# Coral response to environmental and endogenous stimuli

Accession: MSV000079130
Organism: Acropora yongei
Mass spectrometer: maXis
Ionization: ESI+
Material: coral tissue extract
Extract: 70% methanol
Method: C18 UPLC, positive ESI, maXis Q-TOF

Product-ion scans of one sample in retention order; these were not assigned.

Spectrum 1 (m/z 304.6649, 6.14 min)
299.129:23 296.156:45 247.107:26 246.919:27 244.023:23 241.103:39 240.095:100 228.984:32 228.187:24 222.087:43 220.092:27 217.073:27 212.235:54 210.089:24 208.059:24 198.966:27 197.056:28 196.067:27 185.130:24 185.078:42 184.073:88 181.965:25 181.028:64 177.038:23 166.065:26 162.943:59 159.118:56 158.040:29 156.032:26 149.032:27 136.997:27 124.998:41 112.990:43 108.021:32 104.108:32 91.052:23

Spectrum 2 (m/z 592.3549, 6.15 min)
536.255:11 535.306:10 534.268:47 533.263:100 531.353:13 530.299:15 448.186:14 411.278:10 410.281:20 409.270:17 406.315:11 387.291:57 375.255:11 353.134:12 345.213:10 339.725:13 339.194:11 331.267:13 301.039:11 293.139:13 273.097:13 265.177:12 263.123:14 261.183:13 243.951:19 219.028:12 216.180:11 207.994:14 173.019:11 161.137:12 147.006:14 146.981:99 145.103:12 143.084:17 105.069:13 104.104:15

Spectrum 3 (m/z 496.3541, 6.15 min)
478.333:5 377.366:5 376.980:5 369.184:6 362.042:5 359.226:6 343.112:4 339.857:5 338.886:6 337.842:5 336.085:6 335.228:5 321.236:4 317.104:5 313.270:5 303.146:5 283.944:5 258.105:5 249.179:5 207.130:6 185.075:21 184.073:100 179.141:5 177.131:4 174.027:5 170.119:4 169.082:6 166.165:7 156.072:6 139.071:5 131.087:4 128.038:6 127.087:4 124.999:12 123.118:5 98.030:6

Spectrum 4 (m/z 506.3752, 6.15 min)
487.305:16 446.548:9 446.292:11 446.208:9 441.198:9 421.287:9 421.246:9 406.233:9 373.914:12 373.256:10 373.191:12 371.152:11 344.814:12 335.185:16 288.132:9 277.164:9 277.075:10 253.144:10 251.118:8 250.258:9 250.223:13 240.097:11 235.075:9 223.819:10 216.048:11 202.063:9 200.952:8 186.077:11 185.078:11 184.069:45 179.102:10 165.125:10 141.148:15 124.998:8 105.110:11 104.106:100

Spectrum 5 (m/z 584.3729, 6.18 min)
555.298:9 546.382:8 539.403:8 537.316:12 527.293:15 526.285:48 525.279:100 507.286:9 493.300:11 482.260:19 481.251:10 441.257:7 429.192:10 425.403:8 423.271:10 399.108:10 395.170:7 388.242:7 385.174:7 379.833:10 370.205:7 368.187:9 342.221:11 341.036:9 275.117:7 264.170:10 259.132:8 245.037:9 239.141:9 226.972:9 209.076:11 181.126:10 177.147:8 176.147:11 165.051:9 104.108:11

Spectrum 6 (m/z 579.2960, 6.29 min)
562.276:3 561.276:3 521.228:3 493.226:3 490.375:3 463.281:3 447.146:4 443.277:3 403.095:3 395.272:4 380.257:3 354.267:17 353.266:100 349.282:3 343.055:4 341.049:15 339.161:3 291.891:3 282.104:3 282.020:3 271.017:3 263.116:3 253.021:3 249.189:3 249.005:14 230.992:17 223.058:3 212.979:4 193.089:3 184.071:3 181.054:3 149.017:8 147.008:3 146.972:3 137.137:3 115.035:5

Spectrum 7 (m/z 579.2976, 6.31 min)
577.437:4 557.889:4 557.881:4 519.343:4 485.347:4 435.305:4 427.356:5 406.333:4 395.337:4 357.239:5 355.345:11 354.338:27 353.384:4 353.334:100 351.279:4 342.109:5 341.113:27 326.687:4 313.332:6 291.244:4 291.216:4 280.079:4 270.735:5 269.728:5 269.195:4 249.051:15 232.042:4 231.038:15 221.274:4 215.016:4 213.023:4 189.022:4 182.092:4 149.050:8 143.136:4 115.058:14

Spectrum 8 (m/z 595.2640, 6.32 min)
577.335:52 559.316:50 535.328:79 513.428:50 509.297:53 506.345:49 482.348:63 477.400:53 457.311:52 433.840:71 431.840:62 430.348:58 429.816:51 421.280:53 413.400:49 359.107:51 357.079:100 341.279:56 320.250:53 313.209:50 303.045:50 301.042:54 299.084:62 295.248:54 284.039:50 279.709:58 275.181:56 265.023:49 229.023:62 220.185:51 207.182:50 153.017:48 136.942:52 133.126:59 121.083:48 104.126:53

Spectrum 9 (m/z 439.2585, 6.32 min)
420.366:4 381.289:1 379.655:1 379.318:1 366.327:1 366.298:1 365.339:1 364.334:4 320.172:1 315.184:1 286.353:1 285.352:10 284.349:24 278.725:1 270.102:1 266.335:100 260.710:1 254.983:1 253.082:1 241.135:1 238.301:2 198.090:1 196.140:1 155.041:14 154.975:1 142.054:2 141.044:1 137.037:1 136.042:1 125.023:2 124.040:1 113.138:1 105.091:1 97.088:1 93.086:1 91.065:1

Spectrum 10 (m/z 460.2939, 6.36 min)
452.299:3 451.300:3 434.273:3 433.281:5 420.368:2 419.319:3 418.320:27 417.317:100 400.299:3 399.302:11 371.228:4 338.335:6 337.334:14 331.216:3 309.006:3 292.171:2 290.991:4 284.346:4 270.219:4 267.337:2 264.266:3 263.286:2 260.710:5 252.969:3 248.292:2 224.011:2 195.041:14 192.988:4 179.037:4 177.026:67 164.039:2 147.027:4 146.026:8 139.004:2 136.955:2 120.989:11

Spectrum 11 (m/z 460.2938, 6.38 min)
419.234:4 418.239:46 417.399:3 417.236:100 417.155:3 404.293:4 403.253:3 400.224:5 399.215:8 382.335:3 381.133:4 349.058:4 346.953:5 338.273:6 337.271:13 308.949:6 284.289:4 278.886:3 267.291:3 266.010:3 261.164:4 260.055:3 242.145:3 227.935:3 221.011:4 220.031:4 210.967:5 201.014:4 196.009:4 195.001:10 190.968:4 176.991:71 145.997:3 120.965:13 117.066:3 97.022:4

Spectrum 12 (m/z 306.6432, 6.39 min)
292.145:24 289.217:19 285.994:22 281.214:19 281.098:32 276.102:21 267.980:22 249.189:20 246.091:33 240.096:19 232.003:22 229.974:33 229.027:19 228.976:81 214.976:22 210.967:73 198.974:25 195.963:30 192.956:100 184.069:49 181.052:20 174.947:24 167.003:19 166.059:20 165.049:22 154.941:37 142.124:20 140.931:22 136.930:95 119.086:23 110.103:22 109.106:19

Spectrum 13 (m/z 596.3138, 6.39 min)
594.354:6 593.939:5 537.278:6 536.279:11 535.277:19 525.226:6 510.266:5 509.264:17 476.233:4 437.947:4 421.205:5 413.286:7 412.294:7 390.308:24 389.302:44 368.202:4 363.691:4 304.207:5 266.282:8 209.003:5 207.997:100 204.941:4 191.070:4 189.986:8 184.075:4 181.081:6 149.132:4 146.982:20 131.081:5 125.096:5 122.104:5 120.964:15 110.021:14 107.086:5 105.067:5 93.068:4

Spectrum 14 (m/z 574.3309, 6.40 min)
572.367:1 495.247:2 403.304:2 402.296:2 391.308:3 390.308:21 389.304:72 315.267:2 260.047:2 242.044:2 203.180:2 186.075:4 185.131:1 185.076:13 184.073:100 173.018:3 163.108:2 161.131:3 159.117:1 151.147:1 147.117:2 137.131:1 135.115:2 134.103:2 133.102:3 124.998:3 123.116:3 121.101:1 119.083:5 117.068:2 109.098:2 107.085:3 106.050:3 105.070:2 104.106:2 95.086:3

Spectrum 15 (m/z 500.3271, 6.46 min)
497.257:14 461.254:14 443.246:14 415.269:13 394.890:14 390.238:15 371.231:15 358.104:14 342.244:14 320.845:16 310.162:13 294.034:17 263.140:16 262.069:15 260.066:26 249.073:13 248.022:14 244.070:13 243.219:13 236.151:14 222.117:14 216.986:19 205.048:13 204.043:72 197.115:14 193.087:13 186.032:17 184.075:14 181.022:13 171.120:14 141.047:15 125.000:18 124.075:82 123.083:17 107.067:24 106.064:100

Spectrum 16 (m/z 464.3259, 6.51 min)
462.322:13 453.213:10 446.297:13 445.293:19 419.169:11 407.159:10 405.290:14 402.283:10 391.275:11 390.272:10 375.239:10 347.253:10 341.172:19 326.925:11 321.132:10 311.306:22 311.108:10 310.310:29 307.105:11 295.108:10 293.301:59 292.297:100 279.874:11 276.879:11 275.150:13 270.963:10 249.116:11 246.091:12 235.123:12 191.064:12 169.007:10 142.991:10 140.105:13 137.055:12 135.114:14 94.065:16

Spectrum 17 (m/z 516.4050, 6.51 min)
514.272:17 513.264:21 496.114:26 458.256:18 455.300:22 389.269:28 385.192:17 373.179:17 363.076:23 361.273:22 356.154:24 340.889:18 339.857:22 310.371:29 297.136:16 276.121:20 276.058:20 275.127:20 261.083:26 259.077:20 255.117:18 252.141:29 240.072:19 237.078:21 219.092:22 203.127:22 203.052:48 167.031:22 161.127:23 132.102:52 124.995:17 122.060:54 105.110:36 105.073:17 104.918:17 104.107:100

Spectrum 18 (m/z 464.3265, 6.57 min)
446.301:9 429.318:3 410.790:4 391.281:8 390.276:17 387.230:3 372.257:4 370.888:3 350.927:4 327.137:3 311.311:11 310.370:3 310.309:56 296.067:4 294.306:5 293.299:15 292.298:100 283.113:3 280.064:4 266.286:3 261.148:3 253.936:3 222.116:3 221.151:4 220.202:3 202.960:3 177.157:3 163.119:3 163.004:3 137.092:3 111.119:4 110.095:4 100.076:4 98.984:4 97.101:4 96.078:3

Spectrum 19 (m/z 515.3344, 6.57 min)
506.058:61 452.354:67 432.807:58 429.860:64 397.805:72 390.264:75 382.234:70 366.848:89 361.141:98 359.188:92 357.120:80 349.199:61 347.301:58 343.138:66 341.179:69 337.272:64 321.211:59 321.093:58 321.057:95 312.106:78 302.100:91 259.069:73 250.047:67 238.112:58 209.142:81 209.047:84 205.127:78 189.168:100 185.039:80 184.069:69 155.980:72 143.034:91 139.111:81 132.103:100 123.076:69 121.022:77

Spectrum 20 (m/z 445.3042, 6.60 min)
443.241:100 426.231:26 405.228:19 401.168:21 399.262:22 399.236:18 399.193:19 368.379:24 363.187:24 361.131:24 357.878:23 344.272:18 339.114:18 333.174:18 324.047:23 306.169:19 301.106:19 299.196:18 299.086:20 297.100:27 283.121:20 277.046:18 268.138:26 263.021:20 252.130:21 246.061:21 245.188:18 219.170:18 185.053:27 183.139:23 169.021:28 168.083:18 152.071:18 145.044:26 135.084:18 123.077:21

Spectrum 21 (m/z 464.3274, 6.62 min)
462.284:13 446.299:23 407.314:15 405.164:15 404.731:14 401.191:14 390.278:23 379.063:14 377.279:14 374.227:12 347.219:12 335.182:16 319.192:12 311.313:14 310.309:37 293.300:49 292.301:100 279.157:13 266.895:13 251.179:13 244.033:13 240.082:13 219.104:12 180.057:14 173.021:14 171.000:14 163.107:15 156.964:12 156.040:16 155.010:14 152.144:15 135.082:13 121.102:14 110.098:13 108.087:15 97.103:15

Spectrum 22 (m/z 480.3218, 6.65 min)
435.028:10 418.306:13 407.091:10 399.323:11 365.197:10 363.243:12 363.201:10 341.292:11 340.294:26 339.287:100 334.267:10 320.989:11 314.205:11 309.107:10 308.294:40 295.081:10 291.221:11 272.046:10 266.254:11 265.248:12 251.121:10 233.096:14 216.165:12 196.020:12 191.177:10 184.074:37 163.149:11 159.110:14 137.127:10 135.117:20 134.107:14 129.035:12 123.045:10 121.102:13 105.110:14 104.106:29

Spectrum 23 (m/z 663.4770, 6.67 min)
660.428:7 630.268:8 625.132:7 583.865:9 544.206:8 542.197:8 529.130:7 491.237:8 445.224:13 432.906:8 426.141:7 395.220:8 395.213:9 388.006:7 367.198:7 366.211:9 363.224:8 357.195:8 346.212:8 344.226:32 343.223:100 341.203:9 339.195:11 326.208:9 325.217:14 319.219:8 288.916:10 247.163:7 237.124:8 209.136:7 184.071:7 183.132:8 163.152:10 161.124:9 123.080:10 104.104:8

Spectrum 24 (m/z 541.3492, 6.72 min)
539.329:63 523.279:61 481.285:64 480.478:66 471.279:74 443.178:81 439.941:66 434.843:64 426.011:71 404.498:77 399.296:58 386.914:61 371.176:68 366.284:85 363.187:79 349.185:94 334.042:73 325.147:79 323.097:100 261.003:94 250.085:64 242.130:92 233.069:64 231.150:74 230.941:56 229.154:58 224.132:68 215.952:71 215.020:100 206.995:64 196.077:97 173.075:76 171.078:66 164.076:100 151.110:66 129.087:69

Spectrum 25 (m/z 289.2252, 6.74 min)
289.224:16 232.856:19 229.042:16 213.162:20 196.129:16 183.114:17 176.160:15 174.134:22 173.136:21 172.118:18 171.114:18 170.106:19 161.130:18 159.114:18 157.100:17 154.077:15 147.121:16 145.098:45 137.115:16 134.108:24 133.099:97 132.088:18 131.084:53 130.074:16 129.070:37 119.086:41 117.067:20 115.059:19 107.086:21 106.071:20 105.068:100 104.060:16 103.057:16 95.083:17 92.057:33 91.053:54

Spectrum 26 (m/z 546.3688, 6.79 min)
506.364:4 489.285:8 488.279:37 487.278:100 480.343:3 477.225:3 473.311:4 462.290:4 461.270:4 449.316:4 443.251:3 381.295:4 373.142:4 361.255:3 349.881:5 341.304:20 341.095:4 301.122:4 267.272:4 259.966:4 258.019:4 257.182:3 247.201:4 246.039:3 240.143:5 223.135:4 208.002:5 204.037:4 190.974:4 184.072:10 163.071:3 148.843:3 146.981:22 105.108:4 104.106:41 97.060:4

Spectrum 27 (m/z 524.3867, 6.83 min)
521.104:2 507.358:4 506.361:7 427.240:2 381.274:2 356.170:2 355.305:2 354.295:3 342.302:6 341.304:25 318.868:2 293.157:2 269.155:3 269.077:2 264.173:2 262.933:2 258.111:9 246.048:2 242.047:2 240.100:2 217.080:2 209.122:3 199.042:2 186.077:2 185.075:6 184.074:100 173.020:4 155.012:5 137.132:3 125.000:2 123.115:2 113.131:2 106.049:2 105.106:2 104.106:45 95.089:2

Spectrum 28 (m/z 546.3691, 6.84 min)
544.344:11 489.284:13 488.281:26 487.282:100 486.262:11 477.306:12 461.266:16 460.155:10 416.165:10 356.831:9 343.330:10 342.306:11 341.310:10 330.143:9 307.159:15 305.097:11 302.931:16 301.145:10 285.274:11 277.191:13 277.095:11 273.305:11 269.139:10 257.064:15 249.154:14 247.067:14 235.127:12 233.184:10 209.082:12 195.006:11 184.075:19 177.110:12 153.088:10 146.985:12 139.072:11 104.106:51

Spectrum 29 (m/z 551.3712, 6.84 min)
549.405:17 549.302:13 548.393:24 519.284:18 506.283:14 497.020:15 463.405:15 445.275:17 441.207:13 408.185:13 403.886:13 387.180:14 380.936:17 377.208:15 352.966:16 343.304:15 341.312:14 323.069:12 321.279:12 321.232:16 319.259:13 291.238:20 291.068:17 290.220:14 289.136:12 266.885:13 251.235:14 249.013:15 230.049:15 222.111:14 219.211:15 191.109:15 184.179:16 184.073:100 143.085:19 117.056:16

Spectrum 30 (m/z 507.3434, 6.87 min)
505.235:86 473.190:65 445.279:58 443.303:85 437.323:82 436.241:69 417.225:83 409.231:75 403.206:75 385.201:60 379.163:75 375.174:69 371.877:72 370.819:86 363.854:72 358.804:74 358.046:77 349.237:66 321.236:61 299.067:66 284.119:71 280.961:63 277.145:77 243.116:77 240.936:78 237.102:60 225.078:63 185.001:88 171.062:94 170.059:61 159.070:58 158.957:100 153.053:63 132.987:63 109.101:89 107.965:95
